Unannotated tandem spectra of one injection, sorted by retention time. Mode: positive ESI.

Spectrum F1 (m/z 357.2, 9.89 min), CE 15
179.1:1.000, 179.0:0.479, 213.1:0.449, 248.5:0.391, 186.1:0.354, 123.0:0.336, 133.0:0.318, 119.1:0.296, 121.0:0.292, 172.8:0.288, 129.0:0.285, 193.1:0.274, 319.1:0.270, 247.1:0.256, 316.3:0.245, 331.3:0.245, 132.7:0.237, 121.0:0.234, 113.0:0.230, 179.0:0.230, 195.0:0.230, 180.1:0.223, 171.1:0.219, 119.0:0.214, 191.0:0.204, 240.1:0.204, 197.1:0.197, 269.2:0.193

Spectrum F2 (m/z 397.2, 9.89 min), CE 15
397.2:1.000, 381.3:0.633, 397.2:0.410, 195.0:0.312, 369.3:0.306, 283.1:0.282, 239.1:0.277, 121.0:0.263, 119.0:0.213, 357.7:0.203, 180.0:0.188, 221.1:0.187, 217.1:0.175, 339.2:0.163, 124.0:0.161, 347.8:0.161, 315.2:0.159, 239.2:0.151, 179.1:0.143, 379.3:0.142, 197.1:0.141, 291.2:0.141, 119.1:0.139, 163.1:0.135, 194.0:0.135, 274.9:0.135, 138.0:0.133, 309.2:0.133

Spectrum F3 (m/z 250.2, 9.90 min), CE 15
195.0:1.000, 193.0:0.581, 195.0:0.278, 213.0:0.250, 91.1:0.146, 250.2:0.137, 175.2:0.134, 146.9:0.123, 133.1:0.122, 217.1:0.118, 180.0:0.115, 142.1:0.113, 143.1:0.108, 85.8:0.098, 132.9:0.094, 165.0:0.091, 245.1:0.084, 194.0:0.082, 135.1:0.081, 116.1:0.072, 158.1:0.072, 191.0:0.072, 213.1:0.072, 232.1:0.070, 105.0:0.068, 181.1:0.068, 195.3:0.068, 122.8:0.067

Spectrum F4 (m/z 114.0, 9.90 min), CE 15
91.1:1.000, 83.8:0.832

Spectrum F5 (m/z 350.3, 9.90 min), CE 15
115.1:1.000, 87.1:0.503, 171.1:0.422, 115.1:0.262, 350.3:0.242, 143.1:0.175, 89.0:0.112, 59.0:0.108, 117.1:0.081, 172.1:0.078, 245.1:0.060, 91.0:0.059, 350.3:0.054, 172.1:0.051, 116.1:0.047, 105.1:0.046, 135.3:0.042, 165.1:0.042, 173.1:0.038, 113.1:0.034, 133.1:0.034, 306.2:0.033, 91.0:0.030, 133.1:0.030, 214.1:0.030, 225.5:0.030

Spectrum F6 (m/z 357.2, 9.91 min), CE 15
179.0:1.000, 195.0:0.626, 217.9:0.422, 196.0:0.367, 233.1:0.366, 242.1:0.354, 255.1:0.305, 220.1:0.285, 248.2:0.276, 195.0:0.272, 119.0:0.256, 91.1:0.227, 329.0:0.214, 246.8:0.208, 181.0:0.198, 179.1:0.195, 339.3:0.195, 357.3:0.195, 119.1:0.191, 185.1:0.191, 133.0:0.185, 121.0:0.174, 137.0:0.172, 198.1:0.169, 103.0:0.165, 340.3:0.162, 121.0:0.159, 357.1:0.156

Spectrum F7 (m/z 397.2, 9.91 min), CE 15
397.2:1.000, 397.2:0.964, 381.3:0.598, 179.0:0.579, 195.0:0.407, 119.0:0.155, 180.1:0.143, 382.3:0.141, 221.1:0.137, 119.1:0.131, 380.3:0.129, 143.3:0.126, 229.3:0.126, 382.0:0.123, 181.0:0.119, 239.1:0.112, 383.2:0.111, 243.1:0.110, 397.3:0.106, 180.0:0.106, 221.1:0.105, 383.3:0.105, 121.0:0.103, 361.3:0.103, 76.0:0.100, 181.1:0.100, 316.3:0.100, 101.1:0.100

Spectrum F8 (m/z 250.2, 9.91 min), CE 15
195.0:1.000, 193.0:0.835, 163.0:0.258, 182.2:0.229, 79.1:0.156, 119.1:0.146, 149.1:0.142, 235.1:0.131, 143.1:0.125, 121.0:0.124, 194.0:0.124, 179.1:0.120, 219.0:0.113, 192.1:0.111, 206.1:0.105, 151.1:0.096, 111.0:0.095, 163.2:0.091, 234.1:0.089, 90.2:0.085, 231.6:0.084, 165.0:0.075, 150.9:0.071, 192.1:0.069, 213.0:0.069, 148.9:0.067, 243.0:0.067, 125.1:0.067

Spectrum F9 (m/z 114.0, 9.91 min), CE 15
83.6:1.000

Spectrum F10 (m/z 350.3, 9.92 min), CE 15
115.1:1.000, 87.1:0.626, 171.1:0.561, 143.1:0.253, 115.1:0.234, 87.0:0.200, 59.0:0.160, 218.2:0.134, 89.0:0.127, 117.1:0.099, 260.0:0.092, 350.3:0.086, 115.1:0.082, 105.1:0.078, 106.5:0.076, 60.0:0.075, 81.4:0.075, 228.1:0.074, 57.5:0.070, 143.3:0.069, 157.2:0.065, 123.1:0.062, 91.0:0.060, 135.1:0.060, 313.2:0.059, 172.1:0.058, 52.8:0.057, 282.2:0.055

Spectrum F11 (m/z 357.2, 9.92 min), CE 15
245.4:1.000, 148.0:0.876, 179.0:0.867, 195.0:0.555, 332.2:0.462, 179.1:0.458, 175.5:0.421, 138.2:0.407, 121.0:0.379, 319.6:0.369, 120.1:0.362, 172.9:0.345, 210.2:0.338, 257.3:0.293, 183.0:0.283, 180.0:0.276, 233.0:0.272, 113.1:0.269, 195.1:0.269, 218.8:0.241, 332.1:0.235, 277.3:0.228, 280.0:0.224, 165.0:0.217, 67.0:0.214, 231.0:0.203, 212.2:0.197, 197.0:0.190

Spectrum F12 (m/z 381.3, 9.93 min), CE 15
381.3:1.000, 240.3:0.498, 323.3:0.312, 179.0:0.164, 240.3:0.162, 323.3:0.138, 104.1:0.128, 292.0:0.126, 354.6:0.109, 119.0:0.108, 343.2:0.104, 281.1:0.097, 299.1:0.095, 322.2:0.093, 353.2:0.092, 188.5:0.091, 163.1:0.090, 209.1:0.089, 155.0:0.088, 203.1:0.086, 283.1:0.085, 324.3:0.085, 334.2:0.084, 381.2:0.083, 284.9:0.082, 175.7:0.081, 260.1:0.079, 228.3:0.078

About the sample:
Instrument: Waters SYNAPT G2-S
